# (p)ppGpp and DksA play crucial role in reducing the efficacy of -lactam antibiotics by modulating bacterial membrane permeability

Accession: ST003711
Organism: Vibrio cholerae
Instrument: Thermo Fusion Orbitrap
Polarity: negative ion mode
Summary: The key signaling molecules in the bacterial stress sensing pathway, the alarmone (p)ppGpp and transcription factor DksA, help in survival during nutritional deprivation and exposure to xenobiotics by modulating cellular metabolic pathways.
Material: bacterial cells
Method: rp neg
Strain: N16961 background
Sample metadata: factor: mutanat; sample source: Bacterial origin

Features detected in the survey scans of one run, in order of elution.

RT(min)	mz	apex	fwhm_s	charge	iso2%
1.61	288.9874	3.9e3	9	-	-
1.61	190.9872	3.4e3	7	-	-
1.64	169.0118	2.7e4	25	-	-
1.64	131.0348	2.4e4	18	-	-
1.64	245.1144	2.0e4	11	-	-
1.64	257.0435	1.9e4	12	-	-
1.64	226.9093	1.4e4	16	-	-
1.64	319.9837	9.1e3	7	-	-
1.64	170.8332	6.8e3	25	-	-
1.64	186.0020	6.3e3	14	-	-
1.64	217.8502	3.9e3	19	-	-
1.64	169.0869	3.7e3	51	-	-
1.64	124.0402	3.7e3	21	-	-
1.64	323.0290	3.4e3	12	-	-
1.67	114.9339	2.5e4	127	-	-
1.67	263.9578	1.2e4	16	-	-
1.67	237.9304	1.0e4	182	-	-
1.67	91.2349	7.0e3	30	-	-
1.67	237.9078	6.4e3	35	-	-
1.67	90.7729	6.4e3	39	-	-
1.67	232.0827	5.3e3	12	-	-
1.67	309.8797	4.3e3	21	-	-
1.67	343.8674	3.8e3	18	-	-
1.67	158.9828	3.6e3	11	-	-
1.67	125.0243	3.0e3	14	-	-
1.70	321.8775	4.4e3	12	-	-
1.70	403.8787	3.1e3	12	-	-
1.73	325.8624	1.4e4	69	-	-
1.73	231.8714	1.2e4	41	-	-
1.73	242.8876	1.0e4	83	-	-
1.73	318.9879	7.2e3	12	-	-
1.73	289.8857	6.9e3	51	-	-
1.73	370.9311	6.8e3	9	-	-
1.73	235.0040	5.4e3	12	-	-
1.73	226.9277	3.2e3	11	-	-
1.76	192.9898	3.7e4	11	-	-
1.76	325.9593	3.4e4	11	-	-
1.76	229.8743	2.8e4	69	-	-
1.76	171.0079	2.7e4	7	-	-
1.76	287.9964	2.7e4	11	-	-
